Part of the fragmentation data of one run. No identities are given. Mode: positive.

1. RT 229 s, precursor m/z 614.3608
> pico 254.1428 intens. 15
> pico 232.1277 intens. 22
> pico 221.1384 intens. 26
> pico 210.1160 intens. 33
> pico 188.1035 intens. 50
> pico 177.1119 intens. 85
> pico 166.0901 intens. 65
> pico 144.0768 intens. 72
> pico 133.0849 intens. 100
> pico 89.0591 intens. 23

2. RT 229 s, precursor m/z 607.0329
> pico 283.1761 intens. 12
> pico 221.1371 intens. 32
> pico 210.1175 intens. 14
> pico 199.0959 intens. 13
> pico 188.1025 intens. 25
> pico 177.1115 intens. 84
> pico 166.0902 intens. 38
> pico 144.0772 intens. 43
> pico 133.0856 intens. 100
> pico 89.0603 intens. 17

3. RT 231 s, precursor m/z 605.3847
> pico 410.2052 intens. 12
> pico 330.0966 intens. 11
> pico 221.1369 intens. 24
> pico 177.1106 intens. 49
> pico 175.0986 intens. 8
> pico 144.0789 intens. 10
> pico 133.0847 intens. 100
> pico 124.0803 intens. 8
> pico 102.0683 intens. 10
> pico 89.0606 intens. 29

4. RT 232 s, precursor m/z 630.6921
> pico 630.6849 intens. 100
> pico 629.0139 intens. 17
> pico 628.6802 intens. 19
> pico 221.1379 intens. 5
> pico 210.1169 intens. 5
> pico 188.1013 intens. 7
> pico 177.1118 intens. 20
> pico 166.0905 intens. 12
> pico 144.0770 intens. 15
> pico 133.0863 intens. 20

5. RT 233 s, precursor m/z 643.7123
> pico 602.0222 intens. 35
> pico 462.1851 intens. 22
> pico 325.1080 intens. 23
> pico 221.1378 intens. 37
> pico 188.1030 intens. 46
> pico 177.1114 intens. 70
> pico 166.0901 intens. 31
> pico 144.0770 intens. 59
> pico 133.0849 intens. 100
> pico 89.0582 intens. 22

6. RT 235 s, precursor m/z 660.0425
> pico 660.0337 intens. 100
> pico 658.3689 intens. 16
> pico 658.0270 intens. 16
> pico 221.1375 intens. 13
> pico 188.1039 intens. 16
> pico 177.1121 intens. 29
> pico 166.0897 intens. 17
> pico 144.0749 intens. 12
> pico 133.0857 intens. 31
> pico 89.0603 intens. 15

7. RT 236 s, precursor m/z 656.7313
> pico 479.2510 intens. 11
> pico 349.1825 intens. 15
> pico 309.1940 intens. 9
> pico 221.1393 intens. 19
> pico 177.1125 intens. 53
> pico 166.0886 intens. 11
> pico 134.0880 intens. 18
> pico 133.0865 intens. 100
> pico 117.0897 intens. 18
> pico 89.0610 intens. 15

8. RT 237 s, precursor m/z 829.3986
> pico 829.3911 intens. 16
> pico 474.2012 intens. 6
> pico 356.1949 intens. 13
> pico 339.1888 intens. 5
> pico 338.1829 intens. 10
> pico 310.1934 intens. 9
> pico 293.1269 intens. 4
> pico 251.1601 intens. 15
> pico 250.1546 intens. 100
> pico 146.0592 intens. 7

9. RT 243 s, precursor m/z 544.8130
> pico 525.2903 intens. 5
> pico 426.2809 intens. 5
> pico 425.2660 intens. 8
> pico 423.2432 intens. 5
> pico 301.1880 intens. 5
> pico 300.1819 intens. 62
> pico 300.1435 intens. 6
> pico 299.1746 intens. 100
> pico 210.0988 intens. 5
> pico 133.0891 intens. 10

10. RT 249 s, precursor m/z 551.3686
> pico 551.3610 intens. 42
> pico 549.3457 intens. 6
> pico 427.2775 intens. 28
> pico 426.2742 intens. 100
> pico 425.2712 intens. 5
> pico 302.1934 intens. 10
> pico 301.1893 intens. 70
> pico 300.1832 intens. 30
> pico 299.1750 intens. 14
> pico 180.1022 intens. 4

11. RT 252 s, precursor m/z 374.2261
> pico 331.9532 intens. 8
> pico 251.1469 intens. 16
> pico 250.1445 intens. 100
> pico 249.1396 intens. 45
> pico 247.9367 intens. 10
> pico 236.1278 intens. 9
> pico 235.1220 intens. 43
> pico 221.1056 intens. 14
> pico 220.1004 intens. 9
> pico 206.0810 intens. 8

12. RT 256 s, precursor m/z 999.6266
> pico 481.2970 intens. 35
> pico 455.3150 intens. 51
> pico 453.2985 intens. 33
> pico 438.3087 intens. 31
> pico 437.3034 intens. 100
> pico 435.2891 intens. 34
> pico 391.2988 intens. 40
> pico 235.1333 intens. 55
> pico 201.1631 intens. 53
> pico 187.1478 intens. 59

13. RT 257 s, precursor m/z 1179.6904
> pico 481.2950 intens. 57
> pico 455.3159 intens. 77
> pico 453.3014 intens. 53
> pico 438.3071 intens. 32
> pico 437.3045 intens. 100
> pico 435.2896 intens. 33
> pico 409.3092 intens. 31
> pico 391.2953 intens. 35
> pico 201.1627 intens. 36
> pico 187.1483 intens. 35

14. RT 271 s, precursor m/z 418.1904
> pico 416.3445 intens. 2
> pico 290.1339 intens. 11
> pico 289.1290 intens. 60
> pico 274.1025 intens. 3
> pico 245.0956 intens. 18
> pico 244.0951 intens. 100
> pico 243.0871 intens. 3
> pico 230.1191 intens. 3
> pico 131.0702 intens. 3
> pico 130.0655 intens. 34

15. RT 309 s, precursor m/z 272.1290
> pico 272.1328 intens. 7
> pico 256.2578 intens. 7
> pico 201.0547 intens. 100
> pico 171.0428 intens. 32
> pico 161.1306 intens. 7
> pico 159.0431 intens. 8
> pico 143.0481 intens. 42
> pico 135.0433 intens. 37
> pico 116.0570 intens. 13
> pico 115.0540 intens. 13

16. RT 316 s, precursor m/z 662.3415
> pico 342.1899 intens. 19
> pico 341.1856 intens. 100
> pico 339.2113 intens. 5
> pico 324.1869 intens. 5
> pico 312.1548 intens. 5
> pico 294.1389 intens. 4
> pico 220.1208 intens. 7
> pico 203.1175 intens. 21
> pico 122.0669 intens. 14
> pico 121.0647 intens. 59

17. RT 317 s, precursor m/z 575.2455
> pico 452.1683 intens. 5
> pico 451.1567 intens. 30
> pico 450.1544 intens. 100
> pico 449.1420 intens. 5
> pico 448.1383 intens. 5
> pico 331.0995 intens. 14
> pico 330.0963 intens. 64
> pico 312.0848 intens. 13
> pico 304.1184 intens. 9
> pico 270.0792 intens. 6

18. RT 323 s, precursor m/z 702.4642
> pico 409.1677 intens. 12
> pico 317.2916 intens. 29
> pico 316.2830 intens. 100
> pico 299.2776 intens. 5
> pico 298.2724 intens. 21
> pico 281.2635 intens. 5
> pico 280.2613 intens. 18
> pico 270.1884 intens. 5
> pico 262.2509 intens. 5
> pico 217.1224 intens. 5

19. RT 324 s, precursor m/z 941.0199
> pico 646.3552 intens. 4
> pico 499.2823 intens. 6
> pico 299.1414 intens. 4
> pico 298.1385 intens. 5
> pico 209.0914 intens. 13
> pico 188.1115 intens. 8
> pico 187.1066 intens. 100
> pico 181.0974 intens. 5
> pico 129.0998 intens. 13
> pico 86.0969 intens. 6

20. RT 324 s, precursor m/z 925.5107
> pico 923.0137 intens. 7
> pico 922.0066 intens. 13
> pico 612.3709 intens. 6
> pico 499.2890 intens. 7
> pico 465.1679 intens. 7
> pico 298.1419 intens. 11
> pico 209.0916 intens. 14
> pico 188.1168 intens. 10
> pico 187.1082 intens. 100
> pico 129.1035 intens. 14

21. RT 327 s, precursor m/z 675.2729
> pico 675.2655 intens. 100
> pico 662.2289 intens. 4
> pico 661.2495 intens. 5
> pico 660.2462 intens. 9
> pico 657.2570 intens. 4
> pico 646.2469 intens. 4
> pico 645.2419 intens. 6
> pico 644.2413 intens. 11
> pico 643.2433 intens. 6
> pico 555.1843 intens. 5

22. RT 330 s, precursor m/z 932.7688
> pico 612.3632 intens. 6
> pico 499.2813 intens. 10
> pico 316.1496 intens. 7
> pico 298.1353 intens. 7
> pico 242.1857 intens. 6
> pico 209.0905 intens. 11
> pico 188.1087 intens. 12
> pico 187.1060 intens. 100
> pico 129.1021 intens. 16
> pico 86.0954 intens. 6

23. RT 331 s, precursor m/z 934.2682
> pico 500.2858 intens. 5
> pico 499.2897 intens. 8
> pico 316.1505 intens. 5
> pico 298.1371 intens. 7
> pico 242.1868 intens. 4
> pico 209.0899 intens. 13
> pico 188.1109 intens. 9
> pico 187.1071 intens. 100
> pico 181.0962 intens. 8
> pico 129.1013 intens. 11

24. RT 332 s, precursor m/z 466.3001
> pico 407.2724 intens. 8
> pico 191.1066 intens. 8
> pico 184.0725 intens. 100
> pico 175.1501 intens. 9
> pico 173.1331 intens. 9
> pico 159.1188 intens. 7
> pico 151.0728 intens. 27
> pico 147.1157 intens. 7
> pico 121.0624 intens. 6
> pico 104.1069 intens. 9

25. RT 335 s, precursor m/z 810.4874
> pico 372.1281 intens. 29
> pico 355.1193 intens. 19
> pico 354.1154 intens. 100
> pico 247.1707 intens. 12
> pico 205.1948 intens. 21
> pico 203.1814 intens. 11
> pico 197.1045 intens. 9
> pico 196.0954 intens. 30
> pico 178.0856 intens. 14
> pico 95.0830 intens. 8

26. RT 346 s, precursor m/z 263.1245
> pico 191.0185 intens. 12
> pico 177.0081 intens. 14
> pico 167.0223 intens. 25
> pico 158.9937 intens. 10
> pico 149.0113 intens. 96
> pico 132.0050 intens. 11
> pico 131.0009 intens. 100
> pico 98.9772 intens. 13
> pico 97.0287 intens. 12
> pico 91.0550 intens. 12

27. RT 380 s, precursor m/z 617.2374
> pico 540.0034 intens. 84
> pico 477.9946 intens. 35
> pico 391.2143 intens. 30
> pico 375.0253 intens. 31
> pico 357.0126 intens. 32
> pico 335.1925 intens. 34
> pico 317.1741 intens. 80
> pico 300.9887 intens. 81
> pico 282.9787 intens. 100
> pico 264.9649 intens. 45

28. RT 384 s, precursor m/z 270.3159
> pico 270.3155 intens. 100
> pico 213.9459 intens. 4
> pico 161.1350 intens. 4
> pico 158.1898 intens. 49
> pico 156.1752 intens. 6
> pico 147.1201 intens. 4

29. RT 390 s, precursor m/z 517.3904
> pico 517.3845 intens. 100
> pico 515.3547 intens. 10
> pico 499.3547 intens. 4
> pico 488.3820 intens. 13
> pico 487.3702 intens. 21
> pico 457.2346 intens. 4
> pico 266.2440 intens. 4
> pico 239.1280 intens. 4
> pico 184.0686 intens. 7
> pico 104.1092 intens. 6

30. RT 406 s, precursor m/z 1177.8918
> pico 786.5942 intens. 4
> pico 785.5903 intens. 9
> pico 767.5838 intens. 2
> pico 376.2914 intens. 4
> pico 375.2887 intens. 16
> pico 359.2850 intens. 3
> pico 358.2812 intens. 26
> pico 357.2778 intens. 100
> pico 340.2699 intens. 2
> pico 339.2676 intens. 6

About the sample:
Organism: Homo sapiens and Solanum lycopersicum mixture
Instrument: maXis
Study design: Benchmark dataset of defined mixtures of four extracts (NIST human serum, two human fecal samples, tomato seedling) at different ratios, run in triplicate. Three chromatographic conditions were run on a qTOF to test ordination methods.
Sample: material: mixture of human serum (NIST SRM 1950), human fecal extracts and tomato seedling extract; serum percent: 0; extract: 70/30 methanol/water, SPE Oasis HLB
Dataset: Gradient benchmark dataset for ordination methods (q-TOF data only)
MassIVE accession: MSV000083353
